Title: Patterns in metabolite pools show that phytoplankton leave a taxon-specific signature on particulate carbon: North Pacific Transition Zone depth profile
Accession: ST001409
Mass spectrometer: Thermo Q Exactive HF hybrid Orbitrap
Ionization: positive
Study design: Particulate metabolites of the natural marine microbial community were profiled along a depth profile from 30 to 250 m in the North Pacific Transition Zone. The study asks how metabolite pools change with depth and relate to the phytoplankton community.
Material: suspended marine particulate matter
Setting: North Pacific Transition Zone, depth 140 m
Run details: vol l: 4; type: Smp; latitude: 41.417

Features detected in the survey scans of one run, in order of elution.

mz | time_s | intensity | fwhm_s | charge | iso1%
85.051 | 578 | 3.9e4 | 69 | - | -
234.974 | 578 | 3.2e4 | 17 | - | -
244.018 | 581 | 4.5e4 | 41 | - | -
161.033 | 582 | 1.0e5 | 47 | - | -
294.885 | 582 | 3.9e4 | 46 | - | -
217.008 | 583 | 5.0e4 | 58 | - | -
327.038 | 583 | 3.7e4 | 9 | - | -
167.061 | 583 | 3.7e4 | 5 | - | -
151.062 | 584 | 5.1e4 | 16 | - | -
144.004 | 584 | 4.3e4 | 27 | - | -
311.068 | 585 | 1.4e5 | 46 | - | -
176.128 | 585 | 1.1e5 | 24 | - | -
115.059 | 585 | 8.6e4 | 10 | - | -
260.953 | 585 | 7.3e4 | 44 | - | -
279.159 | 585 | 3.6e4 | 12 | - | -
167.118 | 585 | 3.3e4 | 13 | - | -
200.962 | 586 | 8.8e4 | 46 | - | -
447.691 | 586 | 4.8e4 | 55 | - | -
287.068 | 586 | 4.5e4 | 37 | - | -
199.181 | 586 | 4.1e4 | 48 | - | -
142.010 | 586 | 3.8e4 | 25 | - | -
195.113 | 586 | 3.4e4 | 20 | - | -
203.043 | 586 | 3.3e4 | 25 | - | -
261.984 | 587 | 1.1e5 | 46 | - | -
262.950 | 587 | 7.2e4 | 54 | - | -
216.963 | 587 | 6.9e4 | 46 | - | -
199.005 | 587 | 3.8e4 | 11 | - | -
137.107 | 587 | 3.8e4 | 11 | - | -
182.081 | 588 | 1.2e5 | 13 | - | -
218.960 | 588 | 5.5e4 | 45 | - | -
145.001 | 588 | 4.0e4 | 51 | - | -
178.097 | 588 | 3.8e4 | 20 | - | -
95.086 | 588 | 3.5e4 | 9 | - | -
213.015 | 589 | 3.7e4 | 25 | - | -
125.020 | 590 | 3.8e4 | 12 | - | -
179.126 | 591 | 7.5e4 | 19 | - | -
109.040 | 591 | 4.0e4 | 7 | - | -
127.050 | 592 | 1.6e5 | 15 | - | -
227.148 | 593 | 4.3e4 | 15 | - | -
170.129 | 594 | 4.1e4 | 43 | - | -
165.961 | 594 | 3.5e4 | 14 | - | -
182.059 | 594 | 6.4e4 | 8 | - | -
578.274 | 594 | 4.3e4 | 20 | - | -
238.111 | 594 | 3.8e4 | 7 | - | -
183.037 | 595 | 1.3e5 | 35 | - | -
217.107 | 595 | 3.8e4 | 14 | - | -
215.013 | 595 | 3.7e4 | 13 | - | -
164.118 | 595 | 3.6e4 | 15 | - | -
236.926 | 596 | 4.6e4 | 12 | - | -
203.036 | 597 | 3.4e4 | 10 | - | -
115.060 | 599 | 9.1e4 | 9 | - | -
163.133 | 600 | 4.4e4 | 85 | - | -
145.985 | 600 | 3.2e4 | 9 | - | -
761.024 | 602 | 4.2e4 | 5 | - | -
164.126 | 602 | 4.0e4 | 24 | - | -
759.026 | 602 | 3.4e4 | 7 | - | -
127.062 | 602 | 3.3e4 | 8 | - | -
147.100 | 603 | 1.5e5 | 32 | - | -
136.047 | 604 | 1.4e5 | 10 | - | -
190.097 | 604 | 3.3e4 | 12 | - | -
160.133 | 605 | 1.6e5 | 8 | - | -
198.965 | 605 | 9.3e4 | 60 | - | -
131.070 | 605 | 8.9e4 | 9 | - | -
63.027 | 605 | 6.9e4 | 8 | - | -
716.025 | 605 | 5.6e4 | 41 | - | -
179.074 | 605 | 5.1e4 | 6 | - | -
111.039 | 605 | 4.4e4 | 14 | - | -
249.185 | 605 | 3.7e4 | 53 | - | -
294.925 | 605 | 3.2e4 | 6 | - | -
157.170 | 605 | 1.9e5 | 26 | - | -
165.064 | 605 | 7.9e4 | 34 | - | -
275.909 | 606 | 3.7e4 | 8 | - | -
311.886 | 607 | 6.5e4 | 14 | - | -
107.061 | 607 | 3.9e4 | 19 | - | -
236.926 | 607 | 3.4e4 | 7 | - | -
186.965 | 608 | 4.2e4 | 8 | - | -
230.150 | 608 | 3.3e4 | 13 | - | -
213.015 | 609 | 3.7e4 | 9 | - | -
170.958 | 609 | 3.5e4 | 16 | - | -
142.010 | 609 | 3.4e4 | 8 | - | -
153.102 | 610 | 3.7e4 | 32 | - | -
74.531 | 612 | 4.8e4 | 15 | - | -
172.133 | 612 | 3.8e4 | 10 | - | -
115.059 | 613 | 1.3e5 | 27 | - | -
242.222 | 613 | 1.2e5 | 17 | - | -
89.110 | 613 | 3.7e4 | 12 | - | -
180.113 | 614 | 3.4e4 | 17 | - | -
278.954 | 615 | 5.5e4 | 64 | - | -
664.057 | 615 | 5.2e4 | 15 | - | -
266.930 | 615 | 4.3e4 | 55 | - | -
144.004 | 615 | 3.8e4 | 37 | - | -
91.029 | 615 | 3.4e4 | 13 | - | -
158.118 | 616 | 6.4e4 | 19 | - | -
720.019 | 616 | 5.9e4 | 52 | - | -
277.088 | 616 | 5.5e4 | 16 | - | -
134.118 | 616 | 3.9e4 | 12 | - | -
325.041 | 617 | 1.2e5 | 19 | - | -
246.097 | 617 | 5.9e4 | 10 | - | -
272.091 | 617 | 3.2e4 | 6 | - | -
327.038 | 618 | 3.6e4 | 6 | - | -
